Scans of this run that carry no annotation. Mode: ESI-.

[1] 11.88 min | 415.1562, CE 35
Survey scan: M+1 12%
396.8921=100.00
378.7996=22.00
358.2470=24.41
330.9832=6.27
305.3165=12.50
269.2722=29.66
219.1003=14.64
165.1987=19.52

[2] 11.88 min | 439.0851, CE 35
422.0825=31.88
355.3966=100.00
323.2714=47.09
313.0050=39.23
277.1590=37.40
193.0271=39.18
179.1998=20.81

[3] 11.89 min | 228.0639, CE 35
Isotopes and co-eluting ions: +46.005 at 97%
167.9645=100.00

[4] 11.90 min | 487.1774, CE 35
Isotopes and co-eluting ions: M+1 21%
469.9487=3.28
442.2125=6.63
407.9546=9.31
404.1262=14.26
399.9297=15.92
397.8372=8.05
397.1979=5.06
390.0544=6.30
354.7983=7.17
352.2949=6.09
350.2774=13.06
342.1614=33.89
341.1248=83.11
326.0544=6.63
324.3220=4.85
321.1022=5.99
306.8013=4.17
305.1779=32.25
304.1080=6.67
287.1755=4.92
264.9169=5.43
257.1346=8.04
215.0277=11.41
206.8238=2.36
180.0154=2.90
165.1460=4.31
146.0384=100.00
145.0226=76.12

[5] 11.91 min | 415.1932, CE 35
397.8092=7.11
370.0851=27.29
331.8085=100.00
326.0049=72.41
269.2734=37.16
233.0058=87.26
214.9472=16.87
209.1536=20.35
161.0424=15.50
146.0635=47.92

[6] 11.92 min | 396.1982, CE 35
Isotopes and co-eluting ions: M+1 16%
379.0881=4.71
378.1509=100.00
360.1770=30.22
353.1558=12.85
349.9792=75.54
321.8055=70.41
307.9005=18.18
260.0726=26.32
229.7754=7.30
177.0124=17.81

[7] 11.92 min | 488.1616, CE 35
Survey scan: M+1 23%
469.8977=2.98
452.2298=6.05
441.6698=5.67
429.2620=2.06
428.1821=2.17
400.2150=25.63
398.1885=4.84
390.1363=10.89
352.2184=5.24
348.6695=2.92
342.2107=23.35
341.0804=35.23
323.3770=2.15
317.1743=5.28
305.2534=7.92
283.1136=4.84
237.0916=23.08
207.1895=13.20
164.9508=7.49
146.0684=100.00
145.0451=25.00

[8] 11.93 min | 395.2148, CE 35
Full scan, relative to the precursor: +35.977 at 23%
378.1214=14.31
377.1119=100.00
333.0484=9.94
305.0005=8.08
297.0326=5.28
292.7261=18.18
285.0349=6.21
273.1824=6.23
259.0668=71.09
217.1754=9.17
178.8738=15.60

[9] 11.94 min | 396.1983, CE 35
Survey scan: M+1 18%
378.0606=100.00
319.8741=10.52
312.1054=3.81
286.0097=6.79
260.0376=6.02
146.1551=26.15
127.9890=21.30

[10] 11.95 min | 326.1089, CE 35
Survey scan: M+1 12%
309.3311=20.01
308.1857=100.00
279.9969=21.37
252.0687=12.18
250.1702=14.62
240.9890=7.68
223.2654=58.01
213.0926=11.13
194.1128=95.46
192.8948=16.11
158.8707=9.03
132.0626=27.25

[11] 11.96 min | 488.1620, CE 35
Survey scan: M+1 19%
470.1667=13.39
460.4014=14.39
399.2500=6.04
390.1697=13.85
342.0638=37.60
341.1647=25.56
301.3526=3.23
257.3237=4.25
238.2899=4.88
236.7948=18.53
220.1251=4.68
177.1833=6.62
164.8122=6.36
146.0660=100.00
144.9307=6.54

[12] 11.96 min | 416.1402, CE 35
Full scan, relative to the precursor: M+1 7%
383.9312=18.47
327.9342=100.00
327.1140=24.27
289.2508=21.63
268.9071=84.08
245.2468=22.57
233.0187=14.26
192.9106=20.59
146.1106=11.37

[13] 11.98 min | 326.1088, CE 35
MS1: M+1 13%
295.8381=15.20
282.2521=100.00
279.9600=15.00
261.1938=31.91
169.9712=25.12
151.8944=86.33
127.8316=19.85
102.9891=33.79

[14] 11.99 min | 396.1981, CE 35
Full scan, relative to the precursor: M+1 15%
379.9446=10.94
377.9208=100.00
353.0214=31.79
297.9739=10.85
260.1631=34.01
251.1641=17.83
194.9992=19.08
183.7908=19.06
146.0397=98.83

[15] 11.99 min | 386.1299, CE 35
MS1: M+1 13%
368.0934=6.99
250.1682=2.17
239.0689=12.90
146.0408=100.00
127.9491=9.28

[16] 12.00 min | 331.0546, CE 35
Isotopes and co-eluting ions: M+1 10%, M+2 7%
313.0667=3.08
195.1114=2.19
145.9791=100.00
128.0387=12.36
102.0329=2.00

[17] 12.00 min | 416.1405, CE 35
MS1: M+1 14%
398.6643=100.00
341.2424=43.68
244.0873=35.52
233.1082=78.61
209.2435=30.47

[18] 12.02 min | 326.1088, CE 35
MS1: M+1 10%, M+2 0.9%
307.9225=51.90
295.1292=21.80
282.1067=39.11
265.0463=9.23
262.2280=20.17
255.9031=8.66
240.0670=34.42
225.1379=44.07
212.9100=10.43
212.1136=39.50
194.1207=23.49
185.0483=7.50
184.0882=66.50
182.9301=100.00
170.1418=13.79

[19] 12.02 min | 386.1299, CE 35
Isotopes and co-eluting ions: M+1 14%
368.0940=4.88
239.0948=8.65
145.9633=100.00
128.0280=14.65

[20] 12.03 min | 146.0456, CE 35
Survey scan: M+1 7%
128.0102=100.00
101.9480=7.57

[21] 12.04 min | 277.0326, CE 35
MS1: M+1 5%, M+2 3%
241.2577=12.78
239.0624=95.65
223.2100=10.94
217.1636=12.60
193.1883=7.92
181.1352=19.71
78.9360=100.00

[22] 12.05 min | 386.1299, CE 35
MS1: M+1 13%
367.9585=3.69
239.0602=11.60
145.9370=100.00
127.9921=15.21

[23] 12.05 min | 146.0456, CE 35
127.9119=100.00
102.0181=8.09

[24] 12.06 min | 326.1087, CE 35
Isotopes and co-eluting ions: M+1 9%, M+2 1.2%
309.1873=93.46
291.1402=22.75
284.1587=9.74
283.0961=3.68
249.1540=15.64
240.7806=8.06
239.9880=2.98
237.0751=100.00
221.0867=21.83
214.0934=11.61
212.1518=6.99
199.1505=5.12
198.1290=3.83
191.8009=4.25
191.0750=7.28
184.9155=24.52
183.9190=40.06
182.9012=22.79
170.0524=14.42
161.1349=10.19
133.0835=6.48
129.1233=3.20
119.0882=2.77
114.9497=4.26
112.9674=14.89

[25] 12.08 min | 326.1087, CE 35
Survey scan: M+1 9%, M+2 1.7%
146.0540=100.00
127.9653=8.20

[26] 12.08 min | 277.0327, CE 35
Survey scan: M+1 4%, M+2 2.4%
179.0717=2.35
96.9397=100.00
78.9933=4.47

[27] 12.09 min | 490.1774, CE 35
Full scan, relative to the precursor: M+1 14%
343.1778=20.29
145.9857=100.00

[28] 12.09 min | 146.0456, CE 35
127.9429=100.00
102.0286=7.65

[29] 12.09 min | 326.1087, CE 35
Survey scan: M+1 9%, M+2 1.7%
310.1616=11.66
309.1597=67.77
291.0928=10.16
247.1852=6.17
237.0461=100.00
227.2228=3.45
213.1386=5.33
199.0284=11.43
198.1333=11.40
184.1111=5.32
182.9830=16.60
176.9729=2.59
171.0275=4.35
167.0441=3.68
165.1173=3.13
158.9823=4.62
128.9858=10.99
123.0887=3.87
113.0145=16.38
105.1118=2.72
94.9291=7.15

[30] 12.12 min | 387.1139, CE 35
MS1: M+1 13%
343.2233=100.00
207.0855=59.42

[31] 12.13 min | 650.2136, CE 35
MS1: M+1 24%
632.5621=9.65
631.8651=9.87
589.9257=7.30
563.2802=3.74
514.1494=4.73
503.2608=82.52
454.8768=11.59
443.0130=100.00
412.9498=2.66
383.2121=53.91

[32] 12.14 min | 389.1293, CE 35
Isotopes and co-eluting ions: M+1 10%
343.1799=100.00
207.0144=77.34
116.9811=2.92

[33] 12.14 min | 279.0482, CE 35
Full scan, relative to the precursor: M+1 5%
96.8914=100.00
78.8592=2.42

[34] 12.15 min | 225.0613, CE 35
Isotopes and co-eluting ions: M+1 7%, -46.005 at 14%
181.0096=100.00

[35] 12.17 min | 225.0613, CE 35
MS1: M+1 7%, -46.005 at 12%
181.0261=100.00

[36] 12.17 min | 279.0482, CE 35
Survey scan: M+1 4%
96.9095=100.00
78.8829=3.01

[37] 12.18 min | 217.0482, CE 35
181.0014=100.00

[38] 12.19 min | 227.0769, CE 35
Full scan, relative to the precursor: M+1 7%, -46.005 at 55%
181.0113=100.00

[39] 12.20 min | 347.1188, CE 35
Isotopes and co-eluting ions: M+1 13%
329.1314=100.00
311.0698=38.33
165.0434=65.04

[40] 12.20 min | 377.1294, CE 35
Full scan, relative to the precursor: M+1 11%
341.1137=30.10
316.9444=2.99
280.9620=43.73
221.1705=11.69
195.0526=100.00
179.0546=36.47
161.0363=6.45
142.9344=5.55

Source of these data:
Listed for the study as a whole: Petroselinum crispum, blank sample
Acquired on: LTQ-FT (Thermo Fisher Scientific)
Sample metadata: tissue: shoot; treatment: cultivation shelf grown, 34S labeled; organism: Petroselinum crispum; cultivar: Paramount
Study: LC-MS analysis of parsley
